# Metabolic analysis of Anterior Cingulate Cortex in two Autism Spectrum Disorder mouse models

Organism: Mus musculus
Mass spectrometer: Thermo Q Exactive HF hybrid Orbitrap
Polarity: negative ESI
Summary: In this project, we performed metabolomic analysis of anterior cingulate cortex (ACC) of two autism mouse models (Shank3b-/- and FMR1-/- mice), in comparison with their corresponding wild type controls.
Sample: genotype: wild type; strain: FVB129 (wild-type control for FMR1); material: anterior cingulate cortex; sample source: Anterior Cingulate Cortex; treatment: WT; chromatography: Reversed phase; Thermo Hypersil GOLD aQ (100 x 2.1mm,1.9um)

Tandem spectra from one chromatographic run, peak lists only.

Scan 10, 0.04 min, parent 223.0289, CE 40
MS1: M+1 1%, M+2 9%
strong (>30%): 223.0288
medium (5-30%): 74.9910 93.0015 149.0101
weak (<5%): 129.8868 164.8958 206.9987

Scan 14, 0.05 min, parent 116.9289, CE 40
strong (>30%): 99.9262 116.9290
weak (<5%): 72.5496 87.2150 100.9263 114.1707

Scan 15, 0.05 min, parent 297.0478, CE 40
strong (>30%): 149.0102 264.9860 297.0474
medium (5-30%): 53.0088 108.9580 124.1302 295.0564

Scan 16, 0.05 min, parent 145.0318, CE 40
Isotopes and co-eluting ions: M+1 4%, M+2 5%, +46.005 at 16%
strong (>30%): 87.0260 101.0060 145.0318
medium (5-30%): 130.9216

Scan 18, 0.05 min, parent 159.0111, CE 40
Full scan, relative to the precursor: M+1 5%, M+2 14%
strong (>30%): 101.0055 116.9292 159.0111
medium (5-30%): 87.0260 99.9262 114.9493 115.0210 127.8782 141.8908 142.8913
weak (<5%): 80.0293

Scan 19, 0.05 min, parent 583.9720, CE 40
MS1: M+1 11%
strong (>30%): 58.8992 88.0877 139.1080 355.9915 402.9738

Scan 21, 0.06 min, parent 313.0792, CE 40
strong (>30%): 56.3745 56.5005 64.1894 64.7369 72.3819 83.4488 91.0224 95.4394 98.8283 117.7695 129.9068 282.1102

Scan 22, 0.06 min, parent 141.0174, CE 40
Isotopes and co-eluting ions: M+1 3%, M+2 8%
strong (>30%): 57.4586 78.7602 79.1670 104.6638

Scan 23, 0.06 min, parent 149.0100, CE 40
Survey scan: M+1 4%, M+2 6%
strong (>30%): 149.0103
medium (5-30%): 51.9052 71.8954 74.9911

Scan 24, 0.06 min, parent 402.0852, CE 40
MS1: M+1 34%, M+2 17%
strong (>30%): 73.0657 77.2988 80.4896 126.7688 213.2061

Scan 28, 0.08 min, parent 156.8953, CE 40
strong (>30%): 156.8953
medium (5-30%): 97.0663 139.8926
weak (<5%): 93.9605 101.1324 148.1758

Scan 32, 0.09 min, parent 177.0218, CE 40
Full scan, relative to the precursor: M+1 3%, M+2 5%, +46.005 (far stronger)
strong (>30%): 59.0139 112.0601 146.8989 159.8856

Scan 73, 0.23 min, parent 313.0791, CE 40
strong (>30%): 50.6948 52.4942 54.2032 91.0220 150.5646

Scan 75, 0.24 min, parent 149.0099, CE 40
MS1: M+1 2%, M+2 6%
strong (>30%): 149.0101
medium (5-30%): 60.3879 74.9911

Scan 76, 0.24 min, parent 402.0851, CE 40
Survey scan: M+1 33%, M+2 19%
strong (>30%): 53.3039 59.5451 62.0887 70.9691 74.1272 84.7474 86.3134 171.9647

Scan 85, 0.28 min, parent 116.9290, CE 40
strong (>30%): 54.3618 73.6120 83.4560 99.2261 110.6580 110.7118 116.9291

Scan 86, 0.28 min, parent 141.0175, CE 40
strong (>30%): 51.3602 53.3422 56.5976 66.0477 100.8397 114.1700 137.2056

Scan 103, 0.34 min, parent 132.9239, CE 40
strong (>30%): 73.9071 74.0217 91.8753

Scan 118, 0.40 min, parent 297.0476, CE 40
strong (>30%): 149.0100 297.0471
medium (5-30%): 196.1723 272.3122

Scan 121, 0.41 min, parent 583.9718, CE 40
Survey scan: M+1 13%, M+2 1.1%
strong (>30%): 57.3191 58.2433 59.7889 61.9646 75.2864 114.1762 134.4926 148.4642 187.8423 263.4852

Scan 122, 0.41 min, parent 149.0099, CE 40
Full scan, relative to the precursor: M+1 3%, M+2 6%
strong (>30%): 57.0790 87.3254 89.1351 149.0099
medium (5-30%): 115.5444

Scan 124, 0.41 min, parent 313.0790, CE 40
strong (>30%): 85.8651 91.0225 158.1553 286.7965 302.2742

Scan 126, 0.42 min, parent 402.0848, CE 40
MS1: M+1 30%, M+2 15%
strong (>30%): 67.8631 84.5864 91.8370 127.2270 180.8932 266.5850

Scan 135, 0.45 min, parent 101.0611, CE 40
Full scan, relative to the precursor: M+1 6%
strong (>30%): 101.0612
medium (5-30%): 64.4775

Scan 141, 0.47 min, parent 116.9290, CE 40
strong (>30%): 71.4466 75.3075 83.0191 110.1733

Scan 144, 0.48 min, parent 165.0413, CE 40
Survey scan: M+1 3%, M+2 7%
strong (>30%): 149.0101
medium (5-30%): 74.9910 165.0417
weak (<5%): 93.8783 150.0099

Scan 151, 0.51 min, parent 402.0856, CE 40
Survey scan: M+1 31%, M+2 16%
strong (>30%): 109.8737 142.0259 252.1814 335.0790

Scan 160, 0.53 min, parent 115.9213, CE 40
strong (>30%): 99.9261 115.9210
weak (<5%): 100.9262

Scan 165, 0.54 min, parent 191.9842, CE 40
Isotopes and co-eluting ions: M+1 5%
strong (>30%): 59.0140
medium (5-30%): 107.9267
weak (<5%): 90.9240 149.9376 150.9341

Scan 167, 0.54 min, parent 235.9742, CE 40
strong (>30%): 59.0140
medium (5-30%): 191.9845 235.9741
weak (<5%): 60.0175 208.9510

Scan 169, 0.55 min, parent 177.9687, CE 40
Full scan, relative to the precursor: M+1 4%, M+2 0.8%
strong (>30%): 59.0140
weak (<5%): 90.9238 91.9216 91.9317 151.9531

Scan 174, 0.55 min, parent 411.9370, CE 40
strong (>30%): 59.0141 235.9741
medium (5-30%): 191.9846 234.9762
weak (<5%): 99.9258 189.8778 208.9507 233.8689 234.8671

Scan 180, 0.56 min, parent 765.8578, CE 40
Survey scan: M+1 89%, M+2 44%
strong (>30%): 105.9629 233.1291 302.3043 338.8391 719.8480

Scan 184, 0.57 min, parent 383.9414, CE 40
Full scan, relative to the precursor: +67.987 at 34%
strong (>30%): 59.0140 235.9739
medium (5-30%): 177.9687 191.9841 193.9635 207.9797 302.3031
weak (<5%): 107.9268 196.2182 203.7947 234.9744

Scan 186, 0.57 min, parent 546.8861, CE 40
strong (>30%): 59.0139
medium (5-30%): 132.1526 186.1969 230.8238 257.0716 296.7541

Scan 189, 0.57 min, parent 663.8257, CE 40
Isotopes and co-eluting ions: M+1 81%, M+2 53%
strong (>30%): 59.0141 90.9334 113.0322 174.9548 302.3017 305.3542 327.9142 328.9137 487.8623

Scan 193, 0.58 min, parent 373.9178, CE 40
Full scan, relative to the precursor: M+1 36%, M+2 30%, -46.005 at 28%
strong (>30%): 59.0140
medium (5-30%): 61.9885 64.0691 174.8393 193.9638 235.9745 236.9718 237.9755 238.9678 259.8363 259.8711 302.3026 313.3831 331.9108 344.3854

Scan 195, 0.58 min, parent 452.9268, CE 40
strong (>30%): 59.0140 193.9632 235.9750 302.2717 302.3044 352.3261 370.9273

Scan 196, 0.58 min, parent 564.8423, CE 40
strong (>30%): 79.0953 302.2844 330.3003 430.8421 480.6988 522.8336 531.7350

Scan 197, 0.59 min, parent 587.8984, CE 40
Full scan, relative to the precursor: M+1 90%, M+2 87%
strong (>30%): 59.0139 86.0223 296.0367 302.2935 551.5294
